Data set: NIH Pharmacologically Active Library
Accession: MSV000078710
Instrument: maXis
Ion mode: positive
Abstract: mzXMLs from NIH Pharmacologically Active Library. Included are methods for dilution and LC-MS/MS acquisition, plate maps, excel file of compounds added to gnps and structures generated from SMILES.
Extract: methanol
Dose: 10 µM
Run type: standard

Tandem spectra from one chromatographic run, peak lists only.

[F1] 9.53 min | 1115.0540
142.839 10
150.992 10
176.024 8
176.135 9
178.021 9
190.004 8
192.019 9
194.035 100
195.041 13
196.033 28
197.030 8
328.154 10
347.849 10
489.403 9
541.236 10
600.267 10
660.898 9
700.989 15
708.602 10
800.118 10
807.470 8
835.374 10
872.208 10
922.015 10
957.825 17
960.969 8
995.944 8
1111.952 9

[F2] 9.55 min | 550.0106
64.009 29
115.959 100
116.012 23
117.959 23
129.109 22
131.974 22
149.940 24
175.982 23
184.954 22
285.949 27
290.917 23
309.968 22
312.246 23
330.954 23
339.936 25
362.916 22
365.446 26
385.959 24
386.397 31
414.775 30
436.836 25
442.964 23
451.461 23
462.451 31
472.702 24
474.929 24
495.471 27
525.534 23

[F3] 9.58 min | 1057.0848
135.978 34
158.955 46
172.077 41
281.223 30
431.929 33
432.193 28
497.165 35
501.443 47
646.968 39
670.691 47
698.182 100
742.639 38
782.148 55
795.996 53
834.247 33
893.472 33
908.245 32
910.280 47
921.803 33
922.003 30
927.723 32
931.139 41
943.990 26
944.001 51
945.000 63
945.435 29
1017.362 39
1039.934 27

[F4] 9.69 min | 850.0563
154.047 27
297.932 17
326.854 22
358.942 19
359.961 19
400.861 17
425.188 26
464.207 19
510.877 24
576.777 26
599.130 17
618.355 33
618.899 27
633.291 16
651.171 23
676.968 19
700.888 23
707.733 21
726.762 21
762.221 31
807.469 30
807.992 100
808.080 18
808.996 46
809.005 37
810.021 20
813.032 17
831.024 21

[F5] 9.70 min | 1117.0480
103.124 15
144.825 12
151.004 19
158.970 13
162.977 17
164.018 17
164.914 14
176.029 20
178.980 13
192.026 21
193.999 14
194.037 100
194.119 19
195.040 13
196.032 18
197.042 13
216.064 16
455.292 15
532.882 20
580.785 12
588.968 11
751.980 13
829.155 14
922.020 15
945.471 15
971.163 18
976.156 13
985.949 13

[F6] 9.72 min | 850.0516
115.039 23
233.980 19
267.943 20
276.964 20
297.949 23
319.924 16
359.950 19
386.777 18
431.966 16
451.961 21
468.531 17
492.715 17
543.948 30
563.949 18
596.838 27
623.086 20
655.987 18
671.888 16
675.988 31
696.748 26
723.723 18
732.730 16
736.966 18
776.725 18
808.003 100
808.998 31
809.034 39
809.980 15

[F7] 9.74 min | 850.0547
161.016 30
184.959 25
221.943 24
234.961 24
236.961 31
251.961 41
266.947 41
421.969 32
442.014 28
451.961 27
452.931 24
471.967 32
551.989 30
563.961 28
579.434 33
583.912 28
583.961 23
591.173 28
653.882 24
693.995 26
714.341 29
716.726 23
751.621 26
768.741 24
785.352 36
807.996 100
808.988 28
842.621 30

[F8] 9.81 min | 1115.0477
58.980 26
107.970 30
114.103 25
158.972 34
174.012 25
191.103 20
192.023 29
193.111 24
194.033 100
195.107 26
196.035 85
196.098 22
197.033 24
202.015 16
250.888 19
514.257 32
548.325 19
698.640 21
725.690 20
812.977 18
836.675 17
880.279 21
880.503 16
908.653 22
936.101 16
944.010 18
965.219 26
1009.974 16

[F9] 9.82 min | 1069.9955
122.966 22
124.963 40
129.018 18
154.094 31
155.042 32
164.983 100
165.003 43
165.979 21
166.980 29
252.973 30
259.046 20
399.344 31
420.037 39
499.480 22
567.201 27
675.990 28
676.223 29
686.614 25
760.497 18
801.114 22
821.648 19
876.669 25
883.973 15
922.045 15
998.778 21
1030.987 33
1031.914 26
1067.948 51

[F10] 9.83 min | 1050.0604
77.887 37
129.053 100
410.986 26
461.215 16
487.718 15
556.008 28
657.908 20
669.228 23
681.627 33
708.798 39
745.641 30
756.370 13
764.025 28
765.582 22
833.764 28
844.158 20
850.618 21
900.005 24
902.556 17
910.916 16
921.930 16
921.998 31
924.652 18
926.747 43
930.914 17
932.214 19
1005.949 18
1012.037 23

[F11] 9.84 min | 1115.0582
113.072 15
150.990 19
194.036 96
195.040 22
196.035 100
197.033 15
198.076 14
204.034 15
206.034 12
411.462 17
530.703 19
576.625 14
654.207 14
696.096 13
753.002 19
800.635 13
811.604 13
821.967 19
876.645 22
915.903 12
922.003 14
922.057 13
929.573 12
943.459 12
944.413 12
957.474 14
1005.280 19
1070.755 15

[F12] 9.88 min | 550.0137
95.011 48
115.958 100
131.958 40
133.967 40
134.986 31
139.012 32
153.810 39
160.071 49
163.028 40
200.905 48
219.256 29
259.960 39
285.021 38
294.882 28
321.936 31
352.210 34
395.488 39
396.803 45
396.831 30
406.463 28
411.951 33
432.823 29
439.870 28
453.968 46
454.923 30
465.770 30
507.868 33
510.963 33

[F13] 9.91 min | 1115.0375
68.999 12
177.007 16
178.018 15
180.029 12
192.031 11
193.903 9
194.034 100
194.194 6
195.041 16
195.088 13
196.036 34
213.998 12
223.990 12
376.725 8
451.335 7
535.827 9
569.289 17
640.449 13
676.912 7
765.362 11
774.624 8
843.337 12
847.533 11
874.543 8
933.510 10
944.028 14
989.597 10
1022.951 14

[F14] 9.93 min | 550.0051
115.870 44
115.960 100
116.961 43
118.963 37
119.964 39
131.965 38
133.965 47
170.972 37
184.957 54
238.956 43
256.968 35
306.928 38
321.911 32
329.764 33
331.001 33
344.926 34
352.811 50
362.325 35
379.814 37
383.835 34
391.020 39
397.858 46
412.816 43
424.384 34
426.449 40
440.817 37
453.964 48
523.947 77

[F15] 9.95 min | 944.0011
395.994 31
405.925 22
411.385 26
566.622 20
677.978 30
719.809 35
733.926 19
768.525 19
769.983 23
783.645 14
808.872 21
827.614 23
847.967 14
903.088 22
922.050 22
931.041 4
944.005 100

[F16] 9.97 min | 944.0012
301.080 18
320.195 17
356.413 13
373.906 24
377.885 17
383.005 23
386.475 11
424.478 15
437.818 13
442.492 28
498.999 19
510.010 13
565.965 12
590.727 12
600.266 29
666.857 19
691.577 11
717.062 17
752.755 13
784.760 15
822.903 13
831.639 17
901.026 15
901.952 12
902.029 12
921.992 30
941.009 17
943.987 100

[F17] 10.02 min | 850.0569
154.078 8
161.031 12
175.988 17
192.925 9
226.954 11
235.100 17
236.966 12
247.006 10
264.875 11
319.930 10
361.923 17
411.942 13
451.952 9
468.660 10
472.949 13
503.174 9
557.667 10
647.025 10
655.976 11
675.984 13
746.159 10
756.628 9
773.717 12
788.983 9
807.296 12
807.381 9
808.003 100
809.018 23
